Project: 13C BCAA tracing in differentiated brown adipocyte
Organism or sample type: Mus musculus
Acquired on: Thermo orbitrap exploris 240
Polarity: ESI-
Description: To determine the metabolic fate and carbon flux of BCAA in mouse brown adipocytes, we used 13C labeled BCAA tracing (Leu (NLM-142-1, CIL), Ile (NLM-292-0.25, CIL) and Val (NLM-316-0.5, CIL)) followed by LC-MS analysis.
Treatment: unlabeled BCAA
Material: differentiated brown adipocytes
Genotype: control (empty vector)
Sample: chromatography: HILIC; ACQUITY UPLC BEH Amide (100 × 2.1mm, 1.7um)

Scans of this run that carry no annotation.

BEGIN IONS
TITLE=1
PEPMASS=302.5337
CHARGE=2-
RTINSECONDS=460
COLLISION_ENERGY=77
78.9591 100
89.1140 2
95.0335 2
96.9697 16
98.9559 2
111.0201 31
123.3826 2
133.0146 3
158.9254 17
176.9365 7
186.5023 2
218.9427 2
262.0129 2
272.9572 4
282.0388 19
283.0419 2
300.0500 4
341.9783 3
362.0057 2
362.1638 2
380.0144 2
563.0688 5
END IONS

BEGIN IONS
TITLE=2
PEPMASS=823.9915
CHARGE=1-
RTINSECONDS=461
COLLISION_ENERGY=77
96.9600 100
96.9697 27
158.9259 21
209.1814 18
239.2012 19
384.9854 40
493.7054 20
606.0762 56
END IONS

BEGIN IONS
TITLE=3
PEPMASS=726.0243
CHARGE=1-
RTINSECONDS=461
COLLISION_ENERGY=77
78.9591 100
96.9603 3
96.9697 8
111.0204 4
134.0471 6
158.9254 17
174.9801 1
176.9364 4
260.9577 2
264.0288 2
272.9571 9
282.0386 9
300.0496 3
305.0188 3
312.9503 1
323.0290 4
362.0046 7
384.9844 16
402.9951 8
606.0743 36
606.1354 2
607.0784 1
END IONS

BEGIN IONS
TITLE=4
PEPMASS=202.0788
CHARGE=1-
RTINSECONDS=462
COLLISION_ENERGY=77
59.0140 100
62.8616 30
78.9591 57
115.5601 28
120.2373 35
183.1889 29
END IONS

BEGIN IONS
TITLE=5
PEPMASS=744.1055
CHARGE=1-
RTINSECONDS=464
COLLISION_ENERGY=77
78.9591 100
96.9697 6
107.0363 1
134.0473 11
138.9802 2
180.9072 2
192.9906 3
198.9184 2
211.0013 10
240.9280 4
294.9395 4
312.9499 16
328.0453 3
346.0555 8
368.0369 5
388.0669 3
429.9931 10
448.0039 26
472.0047 3
490.0145 14
540.0533 2
562.0360 12
END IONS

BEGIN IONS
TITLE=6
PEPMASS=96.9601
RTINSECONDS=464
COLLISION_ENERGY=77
42.9818 1
76.9701 1
78.9591 21
79.9574 22
96.9601 100
END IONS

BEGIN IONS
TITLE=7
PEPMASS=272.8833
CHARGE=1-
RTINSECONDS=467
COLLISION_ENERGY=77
76.9701 2
78.9590 9
96.9696 2
99.9258 35
116.9285 100
133.0143 1
138.9805 2
154.9473 2
177.9032 2
231.0972 1
236.8621 2
254.8730 4
272.8831 15
END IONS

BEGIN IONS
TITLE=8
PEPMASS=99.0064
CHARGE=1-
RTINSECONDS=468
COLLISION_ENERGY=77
41.9986 4
59.0138 100
63.9813 2
80.0050 3
99.0092 4
END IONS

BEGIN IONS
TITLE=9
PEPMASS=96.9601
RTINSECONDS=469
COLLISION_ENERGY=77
62.9643 1
78.9591 41
79.9574 21
96.9601 100
END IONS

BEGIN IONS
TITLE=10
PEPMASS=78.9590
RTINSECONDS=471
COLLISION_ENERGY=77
62.9641 2
78.9591 100
END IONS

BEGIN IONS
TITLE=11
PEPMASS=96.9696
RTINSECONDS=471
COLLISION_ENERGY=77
65.0380 1
74.9779 1
78.9591 100
79.9574 50
86.8989 1
96.9696 45
END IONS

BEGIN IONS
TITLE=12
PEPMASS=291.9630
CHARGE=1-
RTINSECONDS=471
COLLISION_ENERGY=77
78.9591 50
136.9646 100
153.9911 1
END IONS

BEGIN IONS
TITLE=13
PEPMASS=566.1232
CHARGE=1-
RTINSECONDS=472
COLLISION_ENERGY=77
62.9641 2
78.9591 100
96.9696 21
111.0201 3
128.0354 4
138.9804 2
143.0463 4
150.9803 1
158.9254 8
211.0014 3
227.0674 2
241.0121 6
242.0154 4
272.0889 2
272.9570 3
304.0609 3
306.0770 4
320.9785 2
323.0287 17
324.0321 25
384.9838 2
385.9872 4
END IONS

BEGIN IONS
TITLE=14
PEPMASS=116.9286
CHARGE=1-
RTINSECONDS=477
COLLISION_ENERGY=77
59.0139 11
73.0296 9
99.9258 33
109.1259 1
116.9286 100
END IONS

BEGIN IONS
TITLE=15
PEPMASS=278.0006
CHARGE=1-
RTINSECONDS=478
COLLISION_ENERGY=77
61.9883 100
76.0849 3
78.9592 8
78.9763 3
106.9490 2
107.1370 2
109.1012 3
196.0454 3
END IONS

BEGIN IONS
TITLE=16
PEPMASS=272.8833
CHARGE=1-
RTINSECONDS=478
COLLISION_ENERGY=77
72.9933 1
76.9703 2
78.9591 16
96.9696 9
99.9258 35
114.9347 1
116.9286 100
128.0354 2
143.0466 2
154.9479 3
177.9032 2
236.8627 1
254.8727 3
272.8835 15
END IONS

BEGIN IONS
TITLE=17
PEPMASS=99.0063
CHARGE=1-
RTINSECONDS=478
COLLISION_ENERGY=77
41.9985 3
47.0115 2
56.0401 2
59.0139 100
99.0091 4
END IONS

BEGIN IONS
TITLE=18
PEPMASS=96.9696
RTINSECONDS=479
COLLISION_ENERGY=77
53.9197 3
77.0613 3
78.9591 100
79.9574 31
96.9696 46
END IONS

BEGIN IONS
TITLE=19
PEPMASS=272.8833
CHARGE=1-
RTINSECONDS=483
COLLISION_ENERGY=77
76.9702 1
78.9590 9
96.9698 4
99.9258 38
116.9286 100
154.9477 3
159.8925 1
167.9308 1
177.9036 2
236.8629 1
254.8730 4
270.9607 1
272.8834 20
END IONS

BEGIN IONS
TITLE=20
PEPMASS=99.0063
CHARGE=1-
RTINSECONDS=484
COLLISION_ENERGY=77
48.9523 2
55.0190 5
55.9575 2
59.0139 100
99.0090 7
END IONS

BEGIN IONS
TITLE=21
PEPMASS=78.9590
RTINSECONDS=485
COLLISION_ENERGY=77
62.9641 1
78.9591 100
END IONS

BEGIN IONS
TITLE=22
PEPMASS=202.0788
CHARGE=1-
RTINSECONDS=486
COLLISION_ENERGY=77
51.8657 16
58.7376 18
59.0139 100
59.5929 15
61.3697 16
64.4967 16
70.3098 16
104.7085 18
107.9880 15
122.7090 17
153.6423 17
155.2692 18
162.8474 20
180.6426 15
END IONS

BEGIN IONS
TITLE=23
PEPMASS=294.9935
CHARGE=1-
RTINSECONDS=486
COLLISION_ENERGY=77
67.0190 2
76.9700 1
78.9190 1
78.9591 14
83.0139 2
85.0295 3
86.9698 1
87.0087 1
96.9692 1
111.0088 100
112.0122 2
120.9775 1
129.0195 3
136.9880 5
138.9874 6
154.9987 12
155.0160 4
174.9467 1
189.0031 1
199.0056 11
276.9829 2
294.9935 16
END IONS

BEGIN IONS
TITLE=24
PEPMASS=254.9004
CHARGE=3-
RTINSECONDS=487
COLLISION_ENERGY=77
80.9168 14
82.1437 1
93.5018 2
99.9258 5
116.9284 2
133.7935 2
134.9751 2
136.9649 2
154.9474 17
172.9577 10
178.8843 18
180.9000 3
194.9381 4
196.8948 100
197.8957 2
201.3583 2
236.8897 2
236.9029 3
236.9240 6
254.9005 7
371.7542 2
END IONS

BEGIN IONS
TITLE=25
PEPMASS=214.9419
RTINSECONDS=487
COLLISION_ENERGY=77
62.9642 1
78.9591 100
196.9318 4
214.9418 7
END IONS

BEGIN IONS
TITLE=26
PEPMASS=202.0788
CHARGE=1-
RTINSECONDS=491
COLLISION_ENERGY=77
59.0139 100
119.9053 14
123.0788 16
193.1328 18
END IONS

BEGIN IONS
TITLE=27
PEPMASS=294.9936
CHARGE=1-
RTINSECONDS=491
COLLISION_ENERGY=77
67.0190 3
76.9701 2
78.9591 10
83.0138 1
85.0296 3
87.0088 2
111.0088 100
112.0123 2
129.0196 3
136.9882 4
138.9876 6
154.9988 10
155.0158 3
174.9471 1
199.0056 7
276.9817 1
294.9937 17
END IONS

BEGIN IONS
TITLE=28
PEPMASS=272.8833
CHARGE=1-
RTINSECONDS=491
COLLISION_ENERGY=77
72.9934 2
73.9808 2
76.9702 2
78.9590 12
96.9698 4
99.9258 36
110.0363 2
111.1076 1
113.8816 2
116.9286 100
161.7993 2
176.1972 1
177.9034 3
194.2426 1
231.8475 1
236.8630 2
254.8736 2
272.8833 17
END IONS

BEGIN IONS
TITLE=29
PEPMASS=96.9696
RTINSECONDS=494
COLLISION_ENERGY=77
78.9591 100
79.9575 4
96.9696 41
END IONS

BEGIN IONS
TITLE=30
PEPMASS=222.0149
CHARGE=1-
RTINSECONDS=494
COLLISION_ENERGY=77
59.0139 2
78.9590 100
140.0119 38
END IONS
